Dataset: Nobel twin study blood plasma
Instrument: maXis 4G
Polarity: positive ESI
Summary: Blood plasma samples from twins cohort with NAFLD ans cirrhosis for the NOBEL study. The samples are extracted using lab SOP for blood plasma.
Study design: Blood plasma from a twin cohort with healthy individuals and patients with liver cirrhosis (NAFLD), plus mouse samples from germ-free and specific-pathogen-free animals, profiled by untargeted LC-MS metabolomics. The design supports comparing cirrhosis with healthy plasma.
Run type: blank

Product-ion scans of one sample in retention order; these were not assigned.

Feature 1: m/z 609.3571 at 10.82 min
89.061: 110
125.001: 154
129.071: 137
136.045: 147
137.057: 80
139.113: 84
140.068: 177
152.079: 117
155.027: 124
156.955: 114
174.990: 84
184.072: 144
197.120: 150
207.102: 87
234.157: 134
242.103: 117
249.102: 147
263.180: 90
266.016: 97
309.153: 97
339.901: 100
347.984: 107
356.152: 107
356.916: 100
411.059: 84
417.066: 84
418.652: 164
434.814: 124
461.207: 97
472.316: 90
478.313: 90
490.340: 137
503.978: 137
504.342: 87
603.354: 110
609.357: 999

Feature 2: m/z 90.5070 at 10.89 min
75.947: 185
79.000: 266
88.005: 999
89.002: 185

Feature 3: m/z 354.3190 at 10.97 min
75.026: 182
77.005: 167
87.063: 113
88.108: 197
95.014: 172
95.863: 192
101.039: 172
113.082: 138
117.072: 157
125.131: 133
131.087: 202
133.088: 118
147.084: 315
155.146: 192
163.152: 153
169.018: 128
191.063: 113
194.088: 182
230.145: 167
258.953: 138
269.984: 113
286.836: 98
295.275: 162
296.298: 197
307.808: 182
308.297: 138
313.297: 344
322.213: 182
325.865: 172
331.302: 999
332.304: 438
335.337: 162
343.062: 153
350.295: 98
351.842: 153

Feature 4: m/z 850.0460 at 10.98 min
125.002: 86
128.113: 69
154.051: 73
167.066: 82
181.986: 69
184.072: 976
196.997: 73
242.144: 67
247.931: 136
252.876: 88
256.119: 103
256.898: 96
259.172: 84
299.928: 86
321.922: 67
348.227: 101
377.363: 109
403.301: 84
451.954: 73
476.264: 67
523.931: 71
524.878: 75
619.529: 94
675.971: 107
700.164: 67
703.466: 69
707.385: 73
731.611: 77
757.995: 67
794.755: 73
807.815: 77
807.997: 999
808.995: 117
818.562: 71
846.636: 88
850.049: 174

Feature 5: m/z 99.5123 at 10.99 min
78.999: 339
79.996: 46
88.005: 493
89.000: 129
91.059: 31
93.003: 66
93.059: 30
97.010: 999
98.007: 216

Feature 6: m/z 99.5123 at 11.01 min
76.932: 23
78.998: 34
83.992: 34
88.005: 503
89.001: 172
97.010: 999
98.008: 293

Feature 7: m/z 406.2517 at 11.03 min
115.068: 82
124.083: 79
124.995: 57
128.949: 68
132.905: 52
139.111: 79
149.081: 77
151.077: 104
166.063: 93
178.085: 59
180.080: 116
184.074: 756
185.075: 98
195.104: 68
196.114: 257
211.132: 68
213.039: 48
223.089: 43
236.953: 98
237.933: 68
242.847: 41
262.253: 304
264.268: 484
273.096: 70
289.790: 70
302.168: 118
334.171: 50
337.193: 70
344.771: 86
350.348: 73
391.187: 104
391.225: 59
398.832: 61
400.355: 107
404.211: 79
406.254: 999

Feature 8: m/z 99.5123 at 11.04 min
78.997: 94
88.005: 620
89.002: 39
97.010: 999
98.007: 117

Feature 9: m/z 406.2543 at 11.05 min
86.096: 310
111.113: 53
125.001: 65
135.121: 77
144.092: 56
154.988: 87
174.991: 77
180.087: 56
184.048: 162
184.073: 999
194.098: 58
195.177: 85
196.119: 119
210.081: 94
229.008: 82
229.951: 90
237.115: 106
242.004: 82
262.257: 157
264.269: 290
290.810: 92
295.806: 75
326.827: 58
334.173: 97
345.273: 106
347.771: 51
354.360: 138
363.801: 77
366.377: 44
367.307: 60
381.830: 65
397.783: 87
398.343: 80
399.344: 85
399.904: 53
406.252: 813

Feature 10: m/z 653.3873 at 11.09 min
102.090: 138
122.072: 116
137.055: 121
178.003: 116
183.061: 112
184.072: 357
197.117: 194
234.797: 121
238.118: 112
243.139: 108
249.140: 164
254.222: 155
257.152: 121
267.175: 190
271.107: 103
273.913: 151
296.917: 112
315.138: 103
342.305: 125
355.177: 125
367.215: 116
369.196: 129
370.757: 159
391.925: 108
418.145: 103
421.198: 159
470.762: 190
479.072: 146
507.378: 103
529.226: 138
570.394: 190
605.566: 103
650.450: 116
651.281: 121
651.483: 112
653.392: 999

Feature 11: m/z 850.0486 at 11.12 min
104.107: 44
118.999: 42
124.084: 82
142.119: 60
154.963: 74
184.073: 999
185.073: 55
197.065: 50
225.930: 47
245.941: 102
253.124: 67
256.017: 55
274.004: 50
274.959: 47
275.969: 47
305.978: 47
320.931: 83
336.790: 69
338.939: 80
340.038: 47
408.993: 67
471.950: 60
481.846: 45
513.092: 56
531.232: 55
601.649: 53
602.535: 47
625.257: 45
676.008: 45
681.709: 63
686.913: 52
741.135: 88
807.997: 701
809.000: 96
813.219: 53
847.531: 52

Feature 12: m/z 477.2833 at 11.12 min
115.963: 126
125.001: 108
125.090: 140
136.936: 140
137.980: 99
138.981: 99
147.111: 153
149.026: 144
166.091: 158
184.070: 216
208.942: 126
212.033: 117
212.959: 130
219.050: 112
235.274: 103
237.040: 103
252.966: 112
254.109: 144
260.934: 126
286.130: 95
288.036: 144
329.159: 144
351.175: 175
353.812: 108
363.159: 103
364.229: 198
372.233: 153
392.188: 144
393.223: 126
415.163: 180
429.280: 130
430.779: 171
474.350: 99
475.287: 144
475.405: 149
477.282: 999

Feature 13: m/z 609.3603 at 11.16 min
139.038: 131
140.074: 181
157.091: 79
160.972: 105
163.014: 89
167.037: 105
178.095: 85
184.075: 191
218.828: 118
223.065: 122
225.057: 128
237.110: 118
240.916: 151
242.042: 256
247.131: 82
257.138: 95
271.930: 85
317.133: 112
319.043: 82
324.983: 112
329.303: 112
342.132: 105
356.086: 115
362.031: 79
372.099: 95
380.769: 85
405.227: 79
444.911: 118
483.945: 79
492.290: 108
505.347: 76
523.912: 128
555.295: 82
567.356: 85
606.608: 92
609.364: 999

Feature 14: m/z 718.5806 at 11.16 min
86.100: 70
105.068: 80
125.000: 250
143.014: 107
165.082: 92
184.072: 999
224.093: 85
267.088: 70
274.266: 58
293.156: 78
313.277: 82
315.147: 58
332.871: 61
333.985: 56
335.208: 68
341.192: 65
351.939: 78
363.125: 63
373.755: 56
410.177: 75
474.736: 61
475.193: 61
478.309: 73
510.290: 82
550.116: 58
625.513: 82
628.609: 56
652.140: 107
674.051: 53
700.544: 58
703.337: 58
710.014: 87
715.425: 95
715.552: 75
716.705: 58
717.062: 78

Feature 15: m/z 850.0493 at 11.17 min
101.072: 45
115.963: 51
123.119: 51
124.998: 104
144.098: 51
158.995: 51
181.088: 74
184.073: 999
185.079: 42
194.009: 60
221.119: 43
221.947: 44
227.925: 81
230.148: 66
232.071: 42
233.842: 69
246.926: 64
248.913: 64
265.888: 51
284.819: 48
317.938: 48
328.961: 44
329.241: 49
339.913: 49
359.033: 48
411.324: 48
413.952: 43
442.916: 42
451.953: 48
452.944: 47
531.126: 45
635.163: 47
808.000: 512
809.016: 186
846.605: 56
850.047: 194

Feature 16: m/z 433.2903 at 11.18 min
86.095: 127
122.971: 118
123.082: 121
124.999: 235
131.003: 104
157.016: 206
158.949: 118
165.008: 114
167.972: 118
169.083: 144
170.008: 118
172.005: 114
178.976: 108
179.016: 131
180.001: 118
184.074: 999
210.041: 166
213.002: 131
214.986: 114
219.879: 111
220.067: 114
227.054: 127
229.006: 127
236.059: 108
237.110: 111
242.005: 127
264.266: 157
269.991: 180
298.802: 108
311.313: 111
363.172: 160
365.202: 131
388.782: 121
394.259: 137
426.202: 144
426.471: 127

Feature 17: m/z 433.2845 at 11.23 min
81.069: 87
82.945: 80
86.095: 85
117.073: 126
130.976: 85
131.000: 77
140.007: 82
155.013: 126
163.006: 167
166.995: 150
167.014: 90
184.073: 999
184.889: 92
185.005: 90
197.008: 94
198.919: 94
202.031: 99
211.031: 80
229.008: 85
233.047: 82
237.032: 82
255.015: 97
257.061: 90
264.274: 128
276.007: 92
279.130: 92
294.106: 119
312.112: 92
344.790: 82
361.178: 92
370.232: 87
386.728: 133
411.743: 92
426.797: 102
427.804: 152
431.176: 82

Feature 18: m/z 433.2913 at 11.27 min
86.095: 166
103.052: 166
121.106: 139
123.980: 166
124.965: 133
126.946: 112
159.026: 177
163.091: 116
165.991: 119
170.971: 109
171.855: 133
172.989: 160
174.990: 112
178.037: 207
181.024: 109
183.070: 166
184.073: 999
193.087: 133
200.955: 122
238.029: 102
250.099: 119
260.001: 119
264.240: 119
267.072: 129
267.097: 166
272.983: 122
274.983: 119
295.151: 126
313.295: 116
336.148: 105
350.727: 116
361.161: 150
404.820: 112
424.801: 289
426.310: 156
431.188: 105

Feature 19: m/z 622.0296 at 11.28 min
116.986: 26
125.992: 37
167.938: 29
185.951: 53
191.957: 40
193.084: 33
196.949: 25
203.017: 25
206.975: 21
210.922: 32
212.917: 21
218.973: 23
227.929: 60
246.920: 29
247.934: 83
267.945: 33
269.932: 59
288.928: 23
290.927: 38
331.951: 66
351.967: 31
373.966: 25
391.954: 21
413.977: 33
445.720: 22
457.982: 48
471.833: 23
476.003: 47
477.989: 52
539.023: 26
540.008: 107
540.995: 25
541.563: 23
558.019: 41
619.452: 30
622.030: 999

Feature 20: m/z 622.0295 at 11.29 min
99.073: 19
169.049: 18
182.970: 16
186.965: 37
209.086: 21
212.975: 17
225.922: 21
227.931: 28
232.922: 20
246.926: 21
247.934: 33
251.957: 17
267.985: 21
269.938: 39
285.944: 18
287.949: 40
289.939: 22
290.928: 40
291.938: 17
309.950: 23
329.958: 40
333.945: 18
349.965: 20
350.957: 23
351.956: 19
373.958: 24
393.975: 33
413.972: 56
455.988: 33
475.993: 29
477.996: 19
540.010: 109
541.012: 30
558.018: 56
620.417: 21
622.031: 999

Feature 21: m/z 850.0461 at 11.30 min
136.989: 52
156.073: 52
165.937: 53
175.985: 50
183.982: 46
184.075: 957
191.178: 56
205.111: 53
207.035: 71
221.888: 75
223.061: 45
223.092: 50
227.928: 57
262.057: 45
271.067: 56
286.989: 60
291.166: 50
333.127: 49
337.940: 75
374.135: 47
388.977: 46
405.221: 45
452.676: 63
460.779: 66
474.085: 53
474.283: 49
589.558: 49
590.458: 45
675.968: 74
693.997: 80
765.278: 45
807.792: 77
808.002: 999
809.022: 71
847.619: 53
850.042: 112

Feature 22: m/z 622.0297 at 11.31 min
77.990: 18
123.083: 25
143.999: 18
146.970: 19
152.184: 18
164.955: 23
185.946: 18
204.973: 31
208.928: 33
225.926: 36
227.930: 95
232.936: 23
237.978: 18
245.937: 31
287.957: 26
289.943: 35
292.920: 24
309.946: 27
311.949: 29
333.921: 27
333.955: 20
353.959: 19
381.173: 22
393.977: 40
413.983: 50
415.972: 31
452.751: 22
455.997: 19
475.996: 74
477.922: 18
477.993: 27
495.990: 22
506.372: 24
540.003: 130
619.408: 22
622.029: 999

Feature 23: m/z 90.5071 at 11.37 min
76.934: 75
78.996: 71
83.995: 204
88.005: 999

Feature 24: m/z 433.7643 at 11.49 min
81.060: 109
85.104: 122
86.097: 424
125.000: 212
136.998: 171
140.986: 223
144.980: 171
160.991: 132
169.016: 365
184.074: 999
185.010: 235
186.982: 148
189.006: 264
191.005: 230
211.025: 259
211.084: 111
223.029: 173
224.027: 111
225.037: 274
229.037: 153
230.002: 127
232.045: 228
235.028: 166
235.101: 145
251.090: 111
262.252: 153
263.049: 119
263.128: 111
264.102: 158
265.071: 116
350.726: 114
358.169: 362
361.170: 261
363.195: 153
364.173: 114
426.298: 173

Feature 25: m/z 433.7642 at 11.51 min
86.097: 478
95.084: 144
98.984: 84
124.998: 345
140.984: 100
141.989: 80
150.985: 111
163.015: 135
165.023: 117
168.980: 113
170.993: 86
176.002: 88
177.999: 92
184.074: 999
184.990: 88
185.077: 148
187.055: 90
192.991: 144
195.012: 90
199.937: 84
205.022: 150
206.048: 100
207.068: 139
210.008: 88
251.115: 92
264.268: 209
272.990: 129
276.097: 107
291.099: 86
358.171: 215
361.168: 172
364.161: 90
365.165: 94
398.745: 90
412.236: 105
426.295: 111

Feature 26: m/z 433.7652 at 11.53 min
86.095: 418
121.102: 119
122.975: 124
124.970: 191
128.984: 131
140.983: 126
154.963: 198
163.010: 188
163.984: 106
165.019: 147
166.076: 101
168.008: 135
176.984: 149
177.022: 142
184.072: 999
187.010: 170
191.001: 152
197.017: 124
205.024: 113
211.027: 129
216.975: 110
217.037: 119
222.965: 135
223.025: 214
224.026: 131
224.095: 103
227.032: 119
229.030: 250
251.059: 115
257.015: 117
269.057: 110
361.176: 230
364.169: 108
365.019: 99
386.740: 149
406.274: 113

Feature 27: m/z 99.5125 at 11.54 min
79.000: 181
79.998: 57
83.997: 64
86.943: 23
88.004: 677
88.074: 34
89.003: 208
93.003: 38
97.010: 999
98.006: 284

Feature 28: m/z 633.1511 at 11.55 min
86.098: 49
102.094: 52
132.105: 68
137.009: 55
150.010: 47
161.988: 52
178.999: 75
179.074: 47
184.070: 72
201.050: 52
210.014: 86
223.063: 89
224.038: 65
251.242: 49
256.861: 46
266.995: 47
278.975: 46
285.014: 78
285.042: 73
293.168: 59
296.150: 46
297.077: 47
300.061: 73
301.068: 83
341.018: 50
351.005: 63
355.072: 75
356.075: 104
357.069: 184
371.101: 121
373.095: 148
424.272: 55
440.727: 49
447.105: 55
631.343: 65
633.153: 999

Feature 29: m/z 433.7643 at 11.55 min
86.096: 279
125.001: 332
152.985: 134
163.014: 105
165.020: 151
174.989: 176
176.990: 144
182.027: 134
182.972: 115
184.075: 999
185.075: 117
189.005: 257
190.052: 120
191.005: 149
198.999: 261
202.999: 147
203.019: 164
205.018: 107
207.020: 156
217.056: 127
219.035: 134
223.025: 176
225.041: 151
227.031: 159
229.040: 161
235.055: 117
239.993: 178
256.021: 147
265.068: 164
265.270: 110
267.074: 127
305.146: 130
319.123: 122
358.162: 257
361.167: 357
426.302: 222

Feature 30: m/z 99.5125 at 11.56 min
78.999: 134
79.998: 82
83.996: 57
88.005: 748
89.002: 205
91.012: 48
92.999: 56
97.010: 999
98.009: 297

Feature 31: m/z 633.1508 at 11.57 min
123.042: 34
139.074: 71
142.976: 33
170.052: 35
181.085: 53
193.002: 34
198.188: 35
205.118: 32
209.088: 52
211.089: 73
218.157: 32
223.071: 85
225.062: 68
228.037: 35
252.126: 35
268.985: 95
282.269: 33
287.006: 57
292.933: 39
299.026: 40
299.082: 57
300.069: 58
326.774: 33
326.933: 35
356.070: 47
357.078: 86
358.074: 35
363.134: 43
373.110: 125
392.788: 40
431.093: 45
432.092: 39
447.116: 59
618.133: 33
630.395: 60
633.149: 999

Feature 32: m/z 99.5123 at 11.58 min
74.997: 49
76.933: 47
78.998: 153
79.997: 138
83.996: 50
88.006: 502
89.003: 176
92.948: 42
93.003: 38
93.999: 38
97.009: 999
98.006: 182

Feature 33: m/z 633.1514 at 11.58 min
123.043: 68
150.983: 49
175.030: 42
184.075: 86
184.946: 56
185.062: 45
197.086: 42
209.025: 43
210.020: 47
212.102: 54
224.069: 57
227.047: 64
232.755: 55
243.070: 57
265.019: 90
268.984: 68
286.006: 45
297.083: 50
301.051: 42
304.753: 48
305.214: 38
317.201: 49
355.065: 50
356.076: 79
361.036: 55
371.103: 64
372.102: 58
373.091: 100
398.979: 53
403.325: 41
405.154: 39
446.117: 56
447.120: 42
503.403: 78
631.489: 41
633.151: 999

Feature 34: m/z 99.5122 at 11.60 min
78.999: 204
83.996: 81
84.942: 40
88.005: 860
88.071: 57
89.002: 109
97.010: 999
97.112: 55
98.008: 107

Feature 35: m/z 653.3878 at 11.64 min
85.101: 122
123.040: 131
126.102: 119
129.051: 61
159.969: 73
177.001: 110
203.142: 134
220.046: 104
253.993: 107
265.102: 95
270.102: 82
286.898: 95
299.169: 70
309.141: 79
309.165: 134
328.807: 76
329.384: 82
347.321: 73
355.070: 110
442.811: 98
490.651: 76
492.355: 98
522.550: 153
522.649: 67
527.955: 58
548.666: 98
567.249: 67
581.297: 61
588.029: 113
610.584: 113
641.268: 67
650.270: 76
650.412: 70
651.349: 159
651.479: 70
653.394: 999

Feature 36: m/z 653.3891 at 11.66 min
109.058: 51
111.079: 57
129.978: 80
133.980: 67
153.054: 103
155.033: 59
177.089: 105
181.078: 59
211.094: 51
224.155: 82
235.226: 70
237.113: 89
248.929: 61
265.009: 70
284.032: 67
336.749: 51
351.847: 84
358.077: 74
372.890: 59
383.088: 55
388.785: 89
393.234: 89
411.163: 91
472.725: 72
480.206: 65
506.290: 80
513.015: 70
534.290: 72
550.258: 72
555.544: 51
600.158: 55
616.448: 51
633.394: 46
650.670: 59
651.414: 152
653.386: 999

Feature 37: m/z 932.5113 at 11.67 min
83.087: 71
86.093: 67
102.088: 62
104.108: 136
115.081: 92
124.997: 63
146.983: 92
184.074: 220
203.009: 65
220.914: 65
293.138: 73
296.903: 65
305.983: 999
306.985: 77
315.274: 82
328.950: 71
329.156: 60
341.316: 78
344.154: 78
390.782: 54
396.054: 52
455.163: 54
469.136: 54
472.381: 52
504.344: 80
512.374: 54
522.913: 56
599.290: 63
663.388: 54
703.587: 69
707.511: 56
724.499: 63
760.583: 108
761.581: 106
813.596: 60
932.503: 265

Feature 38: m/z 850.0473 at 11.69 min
86.095: 66
137.059: 35
146.981: 78
182.996: 43
184.074: 999
210.932: 54
212.915: 46
246.918: 45
254.964: 43
262.053: 50
295.148: 53
299.959: 35
320.915: 41
365.226: 37
477.263: 47
504.344: 53
504.963: 36
537.338: 48
550.323: 37
563.963: 57
570.455: 41
614.387: 40
667.532: 37
675.976: 52
676.037: 45
685.375: 53
690.106: 41
696.019: 40
712.465: 43
807.914: 37
807.998: 571
809.006: 118
809.945: 41
847.643: 76
848.535: 37
850.042: 97

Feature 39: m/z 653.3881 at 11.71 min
86.099: 45
91.954: 66
111.082: 39
140.047: 36
154.082: 58
177.089: 86
193.076: 52
196.103: 60
197.078: 39
220.092: 53
235.940: 58
250.012: 40
275.027: 45
288.039: 78
321.162: 40
339.021: 42
379.360: 46
389.305: 42
392.014: 39
396.267: 56
397.750: 37
549.393: 43
570.588: 46
571.491: 99
572.136: 66
575.560: 52
578.443: 53
581.291: 40
590.401: 46
596.421: 40
640.638: 47
650.425: 40
651.242: 46
651.397: 43
651.436: 155
653.381: 999

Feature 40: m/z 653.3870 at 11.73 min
109.101: 94
110.069: 124
119.954: 60
123.043: 62
123.069: 76
167.034: 64
175.075: 101
181.086: 80
184.070: 260
223.145: 69
243.084: 69
252.913: 76
264.267: 85
287.143: 48
294.940: 71
311.155: 67
365.207: 55
403.195: 131
405.118: 53
414.358: 69
454.859: 67
456.194: 101
475.444: 46
499.588: 103
507.368: 67
524.311: 119
535.841: 60
543.267: 60
566.039: 55
569.885: 62
581.295: 115
608.385: 78
650.488: 51
651.416: 209
651.470: 71
653.390: 999
